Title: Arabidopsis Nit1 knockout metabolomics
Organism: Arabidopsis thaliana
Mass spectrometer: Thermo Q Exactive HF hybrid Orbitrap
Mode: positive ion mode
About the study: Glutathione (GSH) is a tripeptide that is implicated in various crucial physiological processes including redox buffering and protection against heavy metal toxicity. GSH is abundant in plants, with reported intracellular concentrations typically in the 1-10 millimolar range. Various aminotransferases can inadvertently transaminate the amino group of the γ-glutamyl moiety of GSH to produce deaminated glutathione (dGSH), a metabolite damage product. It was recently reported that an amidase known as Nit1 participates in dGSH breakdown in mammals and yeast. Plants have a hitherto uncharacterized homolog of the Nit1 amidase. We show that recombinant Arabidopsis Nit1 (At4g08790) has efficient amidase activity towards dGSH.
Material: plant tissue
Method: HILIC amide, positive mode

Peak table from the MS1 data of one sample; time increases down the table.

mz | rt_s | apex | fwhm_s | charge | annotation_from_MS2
374.8089 | 418 | 1.8e7 | 9 | 1 |
150.0948 | 420 | 3.2e7 | 2 | 1 | C6H16NOS+
146.1653 | 420 | 9.1e6 | 8 | - | spermidine, C7H19N3 [M+H]+
156.0422 | 421 | 1.0e8 | 3 | 1 |
207.1421 | 421 | 3.6e7 | 2 | 1 |
188.0508 | 421 | 1.1e7 | 3 | 1 |
118.0863 | 421 | 2.8e8 | 3 | 1 |
165.0988 | 421 | 1.0e8 | 3 | 1 |
127.1428 | 422 | 3.4e8 | 3 | 1 |
119.0897 | 422 | 1.5e7 | 3 | 1 |
86.0965 | 423 | 2.3e7 | 2 | 1 | C5H12N+
132.1020 | 424 | 1.1e8 | 3 | 1 |
62.0603 | 427 | 4.2e7 | 4 | 1 |
62.0603 | 428 | 4.1e7 | 3 | 1 |
229.1550 | 429 | 1.5e7 | 6 | 1 |
363.0957 | 431 | 1.2e7 | 3 | 1 |
146.0635 | 432 | 1.1e7 | 7 | 1 |
321.0950 | 435 | 4.1e7 | 7 | 1 |
138.0550 | 436 | 1.7e7 | 3 | 1 | C7H8NO2+
101.0421 | 437 | 1.8e7 | 2 | 1 |
174.0351 | 437 | 1.5e7 | 4 | 1 |
150.0585 | 437 | 1.3e7 | 3 | 1 | Methionine, C5H11NO2S [M+H]+
136.0792 | 438 | 7.0e8 | 3 | 1 | C5H14NOS+
119.0527 | 438 | 7.4e7 | 3 | 1 | C5H11OS+
137.0824 | 438 | 4.0e7 | 3 | 1 |
72.0809 | 438 | 3.4e7 | 2 | 1 |
72.0809 | 439 | 1.8e7 | 3 | 1 |
304.0796 | 439 | 1.6e7 | 2 | 1 |
260.0534 | 439 | 9.4e6 | 15 | 1 |
404.1556 | 440 | 1.7e7 | 3 | 1 |
425.0848 | 441 | 3.6e7 | 3 | 1 |
86.0601 | 441 | 1.9e7 | 3 | 1 | C4H8NO+
103.0867 | 441 | 1.6e7 | 3 | 1 |
159.0766 | 443 | 1.2e7 | 3 | - |
122.0635 | 444 | 8.7e7 | 3 | 1 | C4H12NOS+
105.0370 | 444 | 5.2e7 | 3 | 1 | C4H9OS+
219.0268 | 444 | 2.2e8 | 9 | 1 |
321.0950 | 445 | 1.2e7 | 3 | 1 |
312.1306 | 446 | 1.5e7 | 3 | 1 | C12H18N5O5+
162.0762 | 447 | 1.9e7 | 3 | 1 | Glutamic acid gamma methyl ester, C6H11NO4 [M+H]+
203.0528 | 447 | 1.6e8 | 6 | 1 |
89.0710 | 447 | 1.2e7 | 3 | 1 |
335.0742 | 448 | 3.9e7 | 3 | 1 |
307.0793 | 448 | 3.7e7 | 3 | 1 |
291.1053 | 448 | 1.7e7 | 3 | 1 |
319.1002 | 448 | 1.2e7 | 3 | 1 |
146.0925 | 450 | 2.8e8 | 2 | 1 | 4-guanidinobutanoic acid, C5H11N3O2 [M+H]+
328.1394 | 451 | 1.0e7 | 2 | 1 |
180.0868 | 451 | 9.3e6 | 11 | - |
372.1149 | 451 | 4.0e7 | 2 | 1 | C13H26NO7S2+
210.0619 | 451 | 3.7e7 | 2 | 1 |
241.1549 | 451 | 2.4e7 | 11 | 1 | C12H21N2O3+
195.0688 | 451 | 1.3e7 | 3 | 1 |
469.0984 | 451 | 1.1e7 | 2 | 1 |
452.0718 | 451 | 8.7e6 | 2 | 1 |
302.1350 | 452 | 4.7e7 | 3 | 1 | C12H20N3O6+
132.1132 | 452 | 7.1e7 | 2 | 1 |
115.0867 | 452 | 2.5e7 | 2 | 1 | C5H11N2O+
291.1053 | 453 | 1.2e7 | 2 | 1 |
165.1314 | 454 | 3.3e7 | 2 | - |
118.0863 | 454 | 3.8e7 | 7 | - |
155.1741 | 455 | 8.4e7 | 2 | - |
226.9516 | 455 | 1.8e7 | 2 | 1 |
162.0502 | 455 | 9.8e6 | 3 | 1 |
90.9767 | 455 | 2.1e7 | 2 | 1 |
160.0346 | 455 | 1.4e7 | 3 | 1 |
256.0228 | 455 | 1.2e7 | 4 | 1 |
146.0637 | 455 | 9.9e6 | 7 | - | C6H12NOS+
116.0707 | 456 | 2.2e8 | 3 | - |
155.1741 | 456 | 1.3e8 | 4 | - |
460.0380 | 457 | 2.1e7 | 5 | 1 |
380.0811 | 457 | 1.1e7 | 5 | 1 | C12H23NNaO7S2+
177.1561 | 457 | 9.9e6 | 2 | 1 |
482.0200 | 457 | 6.5e7 | 5 | 1 |
187.1134 | 457 | 1.9e7 | 3 | 1 |
70.0653 | 458 | 1.0e7 | 2 | 1 |
234.0409 | 458 | 1.3e8 | 3 | 1 |
165.1314 | 458 | 1.1e8 | 5 | 1 |
212.0589 | 458 | 1.0e8 | 5 | 1 |
104.0707 | 458 | 6.6e7 | 5 | - | C4H10NO2+
196.0462 | 458 | 2.9e7 | 5 | 1 | C6H14NO2S2+
358.0992 | 458 | 2.6e7 | 5 | 1 |
438.0560 | 458 | 1.4e7 | 5 | 1 | Glucoraphanin, C12H23NO10S3 [M+H]+
229.1549 | 458 | 1.3e7 | 3 | 1 |
455.0826 | 458 | 1.3e7 | 5 | 1 | Glucoraphanin, C12H23NO10S3 [M+NH4]+
86.0601 | 458 | 1.1e7 | 3 | - | C4H8NO+
87.0442 | 458 | 1.1e7 | 3 | 1 |
215.1392 | 458 | 1.0e7 | 6 | 1 |
308.1220 | 458 | 1.0e7 | 3 | 1 | C12H19N3NaO5+
229.0855 | 458 | 9.5e6 | 5 | - |
116.0707 | 459 | 3.1e8 | 4 | 1 |
117.0740 | 459 | 1.7e7 | 4 | 1 |
327.1223 | 459 | 1.1e7 | 3 | 1 |
70.0653 | 459 | 1.1e7 | 3 | 1 |
198.0974 | 459 | 9.2e6 | 4 | 1 |
321.1159 | 460 | 1.7e8 | 3 | 1 |
203.0528 | 460 | 1.2e8 | 4 | 1 |
175.1405 | 460 | 9.3e6 | 2 | 1 |
86.0601 | 460 | 9.0e6 | 2 | 1 | C4H8NO+
153.1584 | 461 | 5.4e8 | 3 | 1 |
118.0864 | 461 | 1.4e7 | 4 | - |
233.0634 | 461 | 7.8e7 | 3 | 1 |
152.1524 | 461 | 1.6e7 | 3 | - |
277.0897 | 461 | 1.3e8 | 2 | 1 |
227.1392 | 461 | 9.1e6 | 4 | 1 | C11H19N2O3+
146.0635 | 462 | 4.1e7 | 49 | - | C6H12NOS+
293.0636 | 462 | 3.0e7 | 2 | 1 |
88.0758 | 462 | 1.7e7 | 7 | 1 |
407.0986 | 462 | 1.5e7 | 2 | 1 |
469.1821 | 462 | 1.2e7 | 2 | 1 |
256.0818 | 462 | 2.8e7 | 2 | 1 |
203.1028 | 462 | 1.4e7 | 3 | 1 | C8H15N2O4+
134.0813 | 463 | 3.8e7 | 2 | 1 | C5H12NO3+
294.1550 | 463 | 1.0e7 | 3 | 1 | C12H24NO7+
135.0475 | 463 | 1.7e7 | 2 | 1 |
134.0813 | 465 | 3.6e7 | 2 | 1 | C5H12NO3+
229.0322 | 466 | 1.3e7 | 3 | 1 |
245.0061 | 466 | 1.0e7 | 3 | 1 |
127.0503 | 468 | 3.6e7 | 3 | 1 |
122.0813 | 468 | 1.7e7 | 2 | 1 |
132.0656 | 468 | 9.5e6 | 3 | 1 | C5H10NO3+
124.0395 | 469 | 2.4e7 | 2 | 1 |
270.0975 | 470 | 1.4e8 | 2 | 1 | C12H16NO6+
256.0818 | 471 | 1.2e8 | 3 | 1 |
292.1328 | 472 | 1.0e7 | 2 | 1 | C11H22N3O4S+
239.1063 | 473 | 1.3e7 | 2 | 1 | C8H19N2O4S+
244.1658 | 474 | 8.7e7 | 3 | 1 | C11H22N3O3+
431.1850 | 474 | 2.2e7 | 5 | 1 |
314.1826 | 474 | 2.3e7 | 3 | 1 | C13H24N5O4+
242.1866 | 474 | 2.0e7 | 3 | 1 | C12H24N3O2+
233.0634 | 474 | 1.4e7 | 4 | 1 |
161.0922 | 476 | 9.2e7 | 3 | 1 |
90.0551 | 476 | 2.4e7 | 1 | 1 |
135.0956 | 477 | 3.6e8 | 3 | 1 |
189.1236 | 477 | 1.6e7 | 4 | 1 |
90.0551 | 478 | 1.9e8 | 1 | 1 |
252.1444 | 478 | 7.1e7 | 3 | 1 | C10H22NO6+
144.0657 | 478 | 1.2e7 | 5 | 1 | C6H10NO3+
90.0551 | 479 | 2.7e8 | 2 | 1 |
132.0657 | 479 | 9.5e7 | 2 | 1 |
217.1298 | 479 | 9.0e7 | 2 | 1 |
93.0739 | 479 | 4.8e7 | 3 | 1 |
91.0584 | 479 | 9.9e6 | 3 | 1 |
194.1026 | 479 | 1.2e7 | 6 | 1 |
343.0430 | 480 | 1.8e7 | 3 | 1 |
327.0690 | 480 | 1.1e7 | 3 | 1 | C12H16NaO9+
394.1349 | 480 | 1.7e7 | 3 | 1 | C15H24NO11+
322.1136 | 480 | 1.0e7 | 3 | 1 | C12H20NO9+
266.1601 | 480 | 1.1e7 | 3 | 1 | C11H24NO6+
280.1394 | 481 | 1.4e7 | 7 | 1 | C11H22NO7+
293.1346 | 481 | 1.2e7 | 9 | 1 | C11H21N2O7+
176.0919 | 481 | 9.0e6 | 6 | 1 | C7H14NO4+
161.0922 | 483 | 6.3e7 | 4 | 1 |
148.0969 | 483 | 3.2e7 | 3 | 1 |
307.1003 | 483 | 1.3e7 | 4 | 1 |
187.1555 | 483 | 9.9e6 | 3 | 1 | C8H19N4O+
231.1165 | 484 | 1.1e7 | 22 | - |
146.0812 | 485 | 1.1e7 | 2 | 1 |
162.0762 | 485 | 1.0e7 | 6 | - | C6H12NO4+
130.0500 | 485 | 9.1e6 | 3 | 1 |
191.1028 | 485 | 3.7e7 | 3 | 1 |
129.0659 | 486 | 1.3e8 | 3 | 1 | C5H9N2O2+
120.0656 | 487 | 8.2e7 | 1 | - | C4H10NO3+
102.0551 | 487 | 1.2e7 | 1 | - |
175.1079 | 487 | 3.8e8 | 3 | 1 |
120.0656 | 488 | 3.2e8 | 3 | 1 | C4H10NO3+
102.0551 | 488 | 4.9e7 | 4 | 1 |
74.0601 | 488 | 2.3e7 | 3 | 1 |
208.1005 | 489 | 6.4e7 | 3 | 1 | C8H18NO3S+
206.1026 | 489 | 5.5e7 | 4 | 1 | C8H16NO5+
210.0763 | 489 | 4.4e7 | 3 | 1 |
221.0957 | 490 | 2.7e7 | 3 | 1 |
205.1186 | 490 | 1.9e7 | 3 | 1 | C8H17N2O4+
203.1141 | 490 | 1.5e7 | 3 | 1 | C7H15N4O3+
233.1135 | 491 | 2.8e7 | 3 | 1 |
74.0602 | 491 | 1.3e7 | 2 | - |
134.0813 | 493 | 1.2e8 | 3 | 1 |
88.0758 | 493 | 8.7e6 | 5 | - |
314.1098 | 494 | 1.0e7 | 5 | 1 |
124.0394 | 495 | 1.2e8 | 4 | 1 |
256.0817 | 495 | 4.8e8 | 4 | 1 |
157.0972 | 496 | 1.1e7 | 1 | 1 | C7H13N2O2+
175.1079 | 497 | 4.5e8 | 3 | 1 |
76.0394 | 497 | 1.7e8 | 3 | 1 |
142.0977 | 497 | 5.4e7 | 3 | 1 | Histidinol, C6H11N3O [M+H]+
224.1131 | 497 | 2.4e7 | 6 | 1 | C8H18NO6+
115.0867 | 497 | 1.5e7 | 1 | 1 | C5H11N2O+
305.1346 | 498 | 7.4e7 | 3 | 1 | C12H21N2O7+
127.0390 | 499 | 1.5e7 | 2 | 1 |
418.1558 | 499 | 7.3e7 | 3 | 1 | C14H28NO13+
247.1291 | 499 | 1.7e7 | 3 | 1 |
97.0285 | 499 | 1.6e7 | 3 | 1 | C5H5O2+
360.1503 | 500 | 2.0e8 | 4 | 1 |
145.0497 | 500 | 1.8e7 | 4 | 1 |
85.0285 | 500 | 1.6e7 | 4 | 1 |
124.0395 | 500 | 1.4e7 | 5 | - |
325.1132 | 500 | 2.4e7 | 4 | 1 |
180.0868 | 500 | 1.1e7 | 5 | 1 |
343.1238 | 500 | 9.2e6 | 4 | 1 |
365.1058 | 500 | 1.7e7 | 7 | 1 |
292.1328 | 500 | 1.7e7 | 3 | 1 | C11H22N3O4S+
298.1322 | 500 | 1.3e7 | 7 | - | C11H24NO6S+
568.1877 | 500 | 1.2e7 | 4 | 1 | C22H34NO16+
381.0797 | 500 | 9.5e6 | 6 | - |
162.0762 | 501 | 4.3e7 | 4 | 1 |
226.0712 | 501 | 1.9e7 | 4 | 1 | C10H12NO5+
194.0848 | 502 | 1.1e8 | 3 | 1 |
408.1140 | 502 | 8.7e6 | 2 | 1 | C15H22NO12+
293.1168 | 503 | 9.7e6 | 2 | - |
256.1293 | 504 | 8.0e7 | 3 | 1 | C11H18N3O4+
249.1083 | 504 | 9.2e6 | 5 | 1 | C9H17N2O6+
191.1027 | 505 | 3.5e8 | 3 | 1 | C7H15N2O4+
174.0762 | 505 | 1.3e7 | 3 | 1 | C7H12NO4+
166.0534 | 506 | 1.1e7 | 3 | 1 | Methionine sulfoxide, C5H11NO3S [M+H]+
266.1237 | 506 | 1.0e7 | 6 | 1 | C10H20NO7+
205.1185 | 506 | 1.7e7 | 3 | 1 | C8H17N2O4+
145.1449 | 507 | 5.5e8 | 3 | 1 | C6H17N4+
128.1183 | 507 | 8.9e6 | 2 | 1 | C6H14N3+
131.0532 | 507 | 1.5e7 | 1 | - |
156.1496 | 508 | 1.3e7 | 3 | 1 | C8H18N3+
84.0445 | 509 | 1.0e8 | 2 | 1 |
258.1103 | 509 | 2.2e9 | 4 | 1 |
515.2133 | 509 | 4.8e7 | 2 | 1 | C16H41N2O12P2+
64.5261 | 509 | 2.3e7 | 4 | - |
104.1071 | 509 | 1.6e7 | 3 | 1 | C5H14NO+
64.5272 | 509 | 1.5e7 | 4 | - |
147.0764 | 510 | 2.2e9 | 5 | 1 |
130.0500 | 510 | 9.9e8 | 5 | 1 |
131.0533 | 510 | 5.4e7 | 5 | 1 |
101.0711 | 510 | 2.4e7 | 5 | 1 |
247.0579 | 510 | 9.9e6 | 3 | - |
152.1078 | 510 | 1.9e7 | 5 | 1 |
148.0738 | 510 | 1.7e7 | 5 | 1 |
177.0620 | 513 | 1.3e8 | 3 | 1 | C4H9N4O4+
134.0561 | 513 | 2.0e7 | 3 | 1 |
61.0399 | 513 | 1.7e7 | 2 | - |
60.0447 | 514 | 2.5e7 | 3 | 1 |
106.0500 | 514 | 3.4e8 | 4 | 1 | C3H7NO3 [M+H]+
279.1189 | 514 | 3.9e7 | 3 | 1 | C10H19N2O7+
60.0447 | 514 | 2.5e7 | 3 | 1 |
88.0394 | 514 | 2.0e7 | 3 | 1 |
219.0977 | 514 | 8.8e6 | 3 | 1 |
88.0394 | 515 | 2.0e7 | 5 | 1 |
146.0636 | 515 | 1.9e7 | 9 | - | C6H12NOS+
288.1416 | 515 | 8.6e6 | 3 | - |
305.1346 | 516 | 1.4e7 | 4 | 1 | C12H21N2O7+
231.1454 | 516 | 9.9e6 | 3 | - |
87.0554 | 518 | 8.9e7 | 3 | 1 |
74.0237 | 518 | 1.1e7 | 3 | - |
133.0608 | 518 | 1.8e9 | 2 | 1 |
134.0640 | 518 | 8.8e7 | 3 | 1 |
116.0343 | 518 | 7.7e7 | 3 | 1 | C4H6NO3+
134.0580 | 518 | 1.3e7 | 3 | 1 |
265.1145 | 518 | 1.1e7 | 3 | 1 |
106.0500 | 519 | 1.8e7 | 4 | - | C3H7NO3 [M+H]+
133.0644 | 519 | 1.4e7 | 4 | - |
148.0604 | 520 | 1.7e9 | 2 | 1 | glutamic acid, C5H9NO4 [M+H]+
130.0500 | 520 | 3.2e8 | 4 | 1 |
102.0551 | 520 | 6.1e7 | 3 | 1 |
84.0445 | 520 | 9.9e7 | 3 | 1 |
151.0793 | 520 | 3.6e7 | 3 | 1 |
131.0534 | 521 | 1.7e7 | 2 | 1 |
286.0924 | 522 | 8.2e7 | 3 | 1 | C12H16NO7+
162.0762 | 522 | 1.3e7 | 7 | 1 | C6H12NO4+
124.0395 | 522 | 1.1e7 | 2 | 1 |
214.1664 | 522 | 1.3e7 | 3 | 1 |
113.0711 | 522 | 1.2e7 | 2 | - | C5H9N2O+
176.1031 | 522 | 4.9e8 | 4 | 1 |
159.0766 | 522 | 1.7e8 | 4 | 1 | C6H11N2O3+
202.1916 | 523 | 5.1e7 | 3 | 1 |
351.1991 | 523 | 1.7e7 | 3 | 1 | C12H27N6O6+
188.1759 | 525 | 2.5e8 | 3 | 1 | N1-Acetylspermidine, C9H21N3O [M+H]+
100.0758 | 525 | 9.1e6 | 4 | 1 |
147.0766 | 525 | 4.5e7 | 2 | - |
216.0634 | 525 | 2.5e7 | 3 | 1 |
229.1298 | 525 | 1.8e7 | 5 | 1 | C9H17N4O3+
164.0919 | 525 | 8.5e6 | 4 | 1 |
217.1549 | 526 | 9.1e6 | 3 | 1 | C10H21N2O3+
170.0926 | 526 | 3.6e7 | 3 | 1 |
203.1505 | 527 | 7.8e7 | 2 | 1 | C8H19N4O2+
485.1197 | 528 | 2.9e7 | 2 | 1 |
72.0809 | 529 | 2.5e7 | 2 | 1 |
66.0684 | 529 | 9.0e6 | 2 | - |
131.1291 | 529 | 4.1e9 | 6 | 1 |
114.1027 | 529 | 2.9e8 | 5 | 1 |
132.1323 | 530 | 2.3e8 | 5 | 1 |
188.1759 | 530 | 2.1e8 | 3 | 1 |
132.1263 | 530 | 6.3e7 | 5 | 1 |
60.0559 | 530 | 1.2e7 | 4 | - |
178.0356 | 530 | 9.7e6 | 3 | - |
131.1338 | 531 | 2.6e7 | 6 | - |
324.2470 | 533 | 1.5e7 | 7 | 1 |
203.1505 | 535 | 1.4e8 | 3 | 1 |
219.0978 | 536 | 1.3e7 | 3 | 1 | C8H15N2O5+
337.1245 | 536 | 9.6e6 | 3 | 1 | C12H21N2O9+
308.0915 | 537 | 1.3e8 | 3 | 1 |
147.0765 | 537 | 1.2e7 | 3 | 1 |
146.0635 | 538 | 2.3e7 | 24 | - | C6H12NOS+
130.0500 | 539 | 8.5e6 | 4 | - |
309.1295 | 539 | 1.7e8 | 6 | 1 | C11H21N2O8+
193.1317 | 540 | 1.5e7 | 5 | 2 |
244.0930 | 541 | 1.2e8 | 3 | 1 |
188.1507 | 541 | 9.7e6 | 2 | 1 | C7H18N5O+
367.1397 | 543 | 2.3e8 | 3 | 1 | C10H29N2O8P2+
233.1611 | 543 | 1.0e7 | 3 | 1 | C9H21N4O3+
188.1758 | 544 | 2.1e8 | 3 | 1 | N8-Acetylspermidine, C9H21N3O [M+H]+
88.0394 | 544 | 1.5e7 | 1 | - |
184.0735 | 544 | 1.6e9 | 5 | 1 | C5H15NO4P+
137.0637 | 544 | 4.2e7 | 2 | 1 |
134.0449 | 545 | 2.8e8 | 3 | 1 | C4H7NO4 [M+H]+
88.0394 | 545 | 2.4e7 | 3 | 1 |
116.0343 | 545 | 1.7e7 | 3 | 1 | C4H6NO3+
179.1286 | 545 | 5.2e7 | 3 | 2 |
357.2500 | 546 | 3.8e7 | 3 | 1 |
314.1953 | 546 | 2.1e7 | 2 | 1 |
185.1285 | 546 | 1.1e7 | 3 | 2 |
131.1292 | 547 | 1.1e9 | 2 | 1 | C5H15N4+
114.1027 | 547 | 7.3e7 | 2 | 1 |
132.1325 | 547 | 6.2e7 | 2 | 1 |
132.1263 | 547 | 1.6e7 | 2 | 1 |
72.0809 | 547 | 8.5e6 | 2 | - |
309.1295 | 547 | 5.0e8 | 5 | 1 | C11H21N2O8+
291.1190 | 547 | 2.2e7 | 5 | 1 |
175.1443 | 549 | 1.8e8 | 2 | 1 | C8H19N2O2+
277.1033 | 549 | 1.1e7 | 8 | 1 | C10H17N2O7+
189.1352 | 549 | 1.5e8 | 2 | 1 | Targinine, C7H16N4O2 [M+H]+
295.1139 | 549 | 8.2e7 | 10 | 1 | C10H19N2O8+
321.1295 | 550 | 9.9e6 | 2 | 1 | C12H21N2O8+
130.0864 | 550 | 9.3e6 | 2 | 1 | C6H12NO2+
189.1597 | 550 | 8.1e8 | 2 | 1 | C9H21N2O2+
174.0763 | 551 | 6.0e7 | 3 | 1 | C7H12NO4+
246.1815 | 551 | 7.0e7 | 2 | 1 | C11H24N3O3+
123.5943 | 551 | 1.2e7 | 2 | - |
261.1448 | 553 | 1.5e7 | 2 | 1 | C11H21N2O5+
268.1030 | 553 | 4.3e7 | 9 | 1 | C9H18NO8+
147.0765 | 553 | 9.0e6 | 3 | 1 |
310.1135 | 554 | 1.0e8 | 7 | 1 |
292.1030 | 554 | 1.2e7 | 6 | 1 | C11H18NO8+
250.0923 | 554 | 1.2e7 | 9 | - | C9H16NO7+
72.0809 | 554 | 1.3e7 | 1 | 1 |
161.1286 | 555 | 3.2e7 | 2 | 1 | N-Methyllysine, C7H16N2O2 [M+H]+
72.0809 | 555 | 2.3e7 | 2 | 1 |
89.1074 | 555 | 1.9e7 | 3 | 1 |
147.0765 | 556 | 9.0e6 | 3 | - |
103.0584 | 558 | 9.0e6 | 2 | 1 |
102.0551 | 558 | 2.5e8 | 4 | 1 | C4H8NO2+
110.0714 | 558 | 1.4e7 | 2 | 1 | C5H8N3+
164.0740 | 559 | 7.8e8 | 4 | 1 |
103.0584 | 559 | 1.2e7 | 3 | 1 |
156.0769 | 559 | 2.1e8 | 6 | 1 | C6H9N3O2 [M+H]+
110.0714 | 559 | 1.5e7 | 4 | 1 | C5H8N3+
360.1503 | 562 | 1.7e7 | 2 | 1 |
234.1814 | 562 | 2.1e7 | 2 | 1 | C10H24N3O3+
131.1292 | 562 | 2.1e7 | 3 | - | C5H15N4+
338.1859 | 563 | 2.3e7 | 4 | 1 | C12H28N5O4S+
175.1190 | 563 | 3.2e9 | 5 | 1 |
349.2309 | 563 | 1.9e8 | 3 | 1 | C12H29N8O4+
176.1162 | 563 | 4.1e7 | 5 | 1 |
523.3427 | 563 | 1.7e7 | 2 | 1 |
158.0925 | 563 | 1.0e7 | 5 | 1 |
130.0976 | 564 | 1.3e7 | 4 | 1 | C5H12N3O+
116.0707 | 564 | 1.2e7 | 5 | 1 | C5H10NO2+
358.1853 | 567 | 1.1e7 | 11 | - |
131.1293 | 569 | 2.9e7 | 9 | 1 | C5H15N4+
102.0551 | 569 | 2.1e7 | 5 | - |
147.1129 | 570 | 2.2e8 | 3 | 1 |
130.0864 | 570 | 5.7e7 | 3 | 1 | C6H12NO2+
84.0809 | 570 | 1.0e7 | 2 | 1 |
156.0769 | 570 | 2.1e7 | 3 | - | C6H9N3O2 [M+H]+
411.2718 | 571 | 1.0e7 | 6 | 1 |
116.0707 | 573 | 2.0e8 | 3 | 1 |
115.0868 | 573 | 5.3e7 | 4 | 1 | C5H11N2O+
133.0972 | 573 | 3.0e8 | 3 | 1 |
134.1006 | 573 | 1.7e7 | 3 | 1 |
130.0865 | 573 | 1.0e7 | 3 | - | C6H12NO2+
70.0653 | 573 | 1.1e7 | 3 | 1 |
293.1822 | 576 | 1.8e8 | 5 | 1 | C11H25N4O5+
326.1271 | 577 | 1.7e7 | 9 | 1 | C12H24NO7S+
318.1299 | 577 | 1.0e7 | 10 | 1 | C12H20N3O7+
304.1870 | 578 | 9.2e6 | 3 | 1 |
399.1450 | 580 | 5.4e7 | 3 | 1 | S-adenosyl-L-methionine, C15H22N6O5S [M+H]+
184.0735 | 582 | 1.3e8 | 15 | 1 | C5H15NO4P [M]+
421.1214 | 582 | 1.0e7 | 2 | 1 |
127.0391 | 582 | 9.1e6 | 2 | - | C6H7O3+
261.0374 | 583 | 1.1e7 | 3 | 1 |
243.0267 | 583 | 9.9e6 | 4 | 1 | C6H12O8P+
263.0877 | 583 | 5.9e7 | 5 | 1 | C9H15N2O7+
225.0161 | 583 | 1.4e7 | 4 | 1 | C6H10O7P+
278.0639 | 583 | 1.1e7 | 3 | 1 |
127.0391 | 583 | 1.0e7 | 2 | 1 | C6H7O3+
337.1721 | 584 | 5.2e7 | 8 | 1 | C12H25N4O7+
335.0742 | 585 | 5.8e7 | 2 | 1 | C9H20O11P+
271.0693 | 589 | 2.8e7 | 6 | - | C7H16N2O7P+
204.0869 | 590 | 9.2e7 | 3 | 1 | C8H14NO5+
186.0763 | 590 | 3.0e7 | 3 | 1 |
138.0551 | 590 | 1.7e7 | 3 | 1 | C7H8NO2+
291.1303 | 591 | 1.6e7 | 2 | 1 | Argininosuccinic acid, C10H18N4O6 [M+H]+
130.0500 | 593 | 9.2e6 | 9 | 1 |
485.1620 | 595 | 1.9e7 | 3 | 1 | C17H29N2O14+
389.0961 | 595 | 9.7e6 | 3 | 1 | C11H22N2O11P+
